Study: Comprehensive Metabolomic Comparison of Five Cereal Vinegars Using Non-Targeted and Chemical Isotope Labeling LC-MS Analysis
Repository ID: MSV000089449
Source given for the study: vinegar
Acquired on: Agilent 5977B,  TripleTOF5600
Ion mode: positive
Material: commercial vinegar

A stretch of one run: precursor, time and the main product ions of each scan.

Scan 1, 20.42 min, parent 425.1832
m/z: 55.9361,113.9722,227.0313,244.0326,266.0715,277.0597
I(rel): 0.105,0.050,1.000,0.869,0.305,0.156

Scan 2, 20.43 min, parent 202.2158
m/z: 55.9353,56.9458,72.9374,74.9314,84.0809,84.9563,98.9778,100.9362,115.0557,146.0147,156.1022,174.0632,184.1308,202.2169
I(rel): 0.270,1.000,0.489,0.547,0.276,0.500,0.180,0.182,0.259,0.218,0.301,0.318,0.776,0.685

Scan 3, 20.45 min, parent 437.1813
m/z: 149.0219,150.0276,227.1304,233.0460,273.0842,333.1782,373.1679,391.1689,391.1823
I(rel): 0.476,0.500,0.157,0.405,0.443,0.166,1.000,0.550,0.232

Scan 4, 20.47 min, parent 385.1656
m/z: 108.9660,227.0428,237.0553,267.0641,267.0750,349.1461
I(rel): 0.041,1.000,0.180,0.223,0.191,0.547

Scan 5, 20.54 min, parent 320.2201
m/z: 72.9376,80.0514,84.9618,88.0226,91.0591,125.0196,128.8891,131.0838,144.9160,186.1358,218.0977,235.0616,276.0448,320.2173
I(rel): 0.116,0.121,0.296,1.000,0.129,0.114,0.192,0.155,0.163,0.416,0.200,0.208,0.169,0.182

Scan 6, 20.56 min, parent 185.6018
m/z: 55.0555,56.9476,56.9668,57.0738,57.9362,58.9445,69.0734,84.9585,97.0275,98.9666,109.0987,114.0166,115.9650,120.9940
I(rel): 0.129,0.112,0.224,0.187,0.113,0.114,0.164,1.000,0.146,0.295,0.155,0.211,0.160,0.163

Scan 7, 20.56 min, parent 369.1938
m/z: 71.9514,119.0155,167.0345,195.0706,211.0627,223.0924,238.9811,251.0959,269.1003,315.1653,333.1706,351.1780,369.1913
I(rel): 0.036,0.093,0.083,0.208,0.480,0.064,0.132,0.469,0.070,0.132,0.855,0.359,1.000

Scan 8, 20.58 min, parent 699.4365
m/z: 211.0623,223.1023,237.0802,333.1730,369.1521,369.1989,699.4414
I(rel): 0.285,0.035,0.047,0.223,0.059,0.882,1.000

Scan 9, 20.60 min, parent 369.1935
m/z: 110.9791,147.0071,149.0262,151.0175,181.0592,195.0669,211.0625,211.0743,238.9822,238.9957,240.0579,333.1662,333.1829,333.1952
I(rel): 0.139,0.053,0.160,0.162,0.177,0.674,0.701,0.127,0.203,0.339,0.272,1.000,0.240,0.080

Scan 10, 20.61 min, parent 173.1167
m/z: 55.9367,56.9456,62.9856,67.0553,71.0635,72.9402,76.0224,88.0162,90.9044,90.9754,103.0322,131.9288,132.0043,158.0588
I(rel): 0.183,0.058,0.145,0.069,0.124,0.109,0.119,0.142,1.000,0.082,0.158,0.301,0.110,0.075

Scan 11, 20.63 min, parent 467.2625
m/z: 119.0875,213.1205,227.1404,227.1480,240.1562,241.2016,269.1895,287.1990,305.2031,369.1913
I(rel): 0.064,0.086,0.044,0.059,0.061,0.046,0.242,1.000,0.223,0.057

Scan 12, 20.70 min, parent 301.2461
m/z: 56.9644,84.9606
I(rel): 0.317,1.000

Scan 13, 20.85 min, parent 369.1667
m/z: 151.0127,160.9171,211.0075,236.8413,238.9266,238.9900,240.8567,282.1333,323.1458
I(rel): 0.439,0.283,0.454,0.275,0.138,1.000,0.138,0.375,0.241

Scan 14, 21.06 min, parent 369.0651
m/z: 174.9826,237.0033,238.9996,250.9745,269.0308,312.9921,313.0103,313.0233
I(rel): 0.112,0.060,0.342,0.082,1.000,0.092,0.471,0.425

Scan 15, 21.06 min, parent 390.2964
m/z: 73.0475,86.0981,158.1202,160.1382,250.9678,252.9681,267.0146,267.9881,269.0002,269.0160,283.0504,357.0656,357.0901,373.0927
I(rel): 0.323,0.262,0.212,0.536,0.241,0.463,0.279,0.178,0.586,0.107,0.219,1.000,0.123,0.168

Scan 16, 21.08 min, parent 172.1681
m/z: 55.9379,57.0727,70.0676,71.0895,71.9307,72.9385,84.9608,89.9406,112.9551,115.0539,126.0924,126.1254,130.9668,156.0791
I(rel): 0.147,0.152,0.052,0.097,0.736,1.000,0.219,0.510,0.395,0.075,0.088,0.057,0.096,0.077

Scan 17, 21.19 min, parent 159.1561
m/z: 55.9371,56.9443,71.9313,72.9385,89.9405,117.9332,128.9499
I(rel): 0.482,0.071,0.205,1.000,0.086,0.064,0.091

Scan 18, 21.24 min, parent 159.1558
m/z: 55.9373,56.9449,71.9308,72.9389,89.9406,117.9363,128.9498
I(rel): 0.550,0.079,0.239,1.000,0.090,0.057,0.063

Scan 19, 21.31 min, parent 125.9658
m/z: 53.0430,55.9422,55.9578,56.9642,57.9361,71.9535,72.9364,81.9374,84.9608,97.9367,108.0439
I(rel): 0.056,0.049,0.157,0.054,0.046,0.454,0.046,0.058,1.000,0.043,0.067

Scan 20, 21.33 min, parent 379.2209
m/z: 86.0941,120.0806,120.9770,158.1170,187.1475,194.1169,204.9569,218.8592,266.9589,279.0945,292.8617
I(rel): 0.137,1.000,0.054,0.682,0.270,0.997,0.141,0.547,0.161,0.247,0.253

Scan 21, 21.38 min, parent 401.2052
m/z: 356.1185,384.9613
I(rel): 1.000,0.693

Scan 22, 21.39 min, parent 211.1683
m/z: 60.9916,70.0663,79.0533,80.9943,81.0690,84.9596,89.9375,95.0890,98.0589,115.0558,134.0950,151.8991,168.0535,183.1521
I(rel): 0.361,1.000,0.362,0.489,0.367,0.300,0.155,0.265,0.457,0.233,0.251,0.335,0.141,0.404

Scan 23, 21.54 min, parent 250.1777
m/z: 57.0382,84.9606,100.9271,118.0772,132.8998,134.9076,144.9109,150.9154,172.9237,188.9039,208.9075
I(rel): 0.109,0.221,0.193,0.104,0.111,0.167,0.116,0.177,0.253,1.000,0.139

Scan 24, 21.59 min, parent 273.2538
m/z: 72.9376,81.0693,83.0907,95.0873,109.1024,111.1227,133.0991,151.1508,163.0330,175.1481,193.1470,193.1627,211.1624,228.2021
I(rel): 0.135,0.448,0.217,0.822,0.348,0.167,0.274,0.195,0.203,1.000,0.220,0.220,0.173,0.458

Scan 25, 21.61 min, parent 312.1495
m/z: 56.9692,84.9619,178.9017,206.0785,207.0249,208.0976,210.1106,210.1232,222.0778,236.1267,252.9033,252.9152,264.1235,266.1435
I(rel): 0.072,0.056,0.052,0.062,0.093,0.118,0.075,0.079,0.129,0.060,0.055,0.069,0.098,1.000

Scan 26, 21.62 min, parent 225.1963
m/z: 73.0489,77.0267,105.0372,120.9908,133.0192,166.0687,166.9920,180.1639,180.1848,190.9933,192.9970,207.0378,209.0249,209.0426
I(rel): 0.075,0.058,0.202,0.072,0.076,0.057,0.057,0.088,0.177,0.243,1.000,0.095,0.741,0.143

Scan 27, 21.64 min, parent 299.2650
m/z: 72.0815,84.9566,181.0109,186.9100,190.9993,192.9953,239.1044,240.0732,250.9817,253.0996,265.0298,267.0151,281.0499,283.0513
I(rel): 0.238,0.144,0.117,0.095,0.186,0.097,0.215,0.108,0.534,0.083,0.113,0.544,0.090,1.000

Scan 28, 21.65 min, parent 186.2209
m/z: 55.9367,56.9460,60.0533,71.9593,72.9389,84.9616,85.0313,97.9677,100.9356,102.9783,114.0529,114.9491,140.1097,141.9583
I(rel): 0.131,0.428,0.049,0.080,0.054,1.000,0.045,0.312,0.063,0.096,0.135,0.101,0.075,0.075

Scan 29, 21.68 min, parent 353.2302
m/z: 198.8568,207.0360,266.1366,312.1376,335.1575,353.2289
I(rel): 0.068,0.034,0.221,0.193,0.088,1.000

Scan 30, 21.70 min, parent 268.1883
m/z: 59.0503,77.0436,104.9649,120.9546,157.8909,162.9034,180.9854,185.8804,250.1660,250.1815,268.1865
I(rel): 0.167,0.138,0.161,0.173,0.049,0.100,0.053,0.380,0.248,1.000,0.820
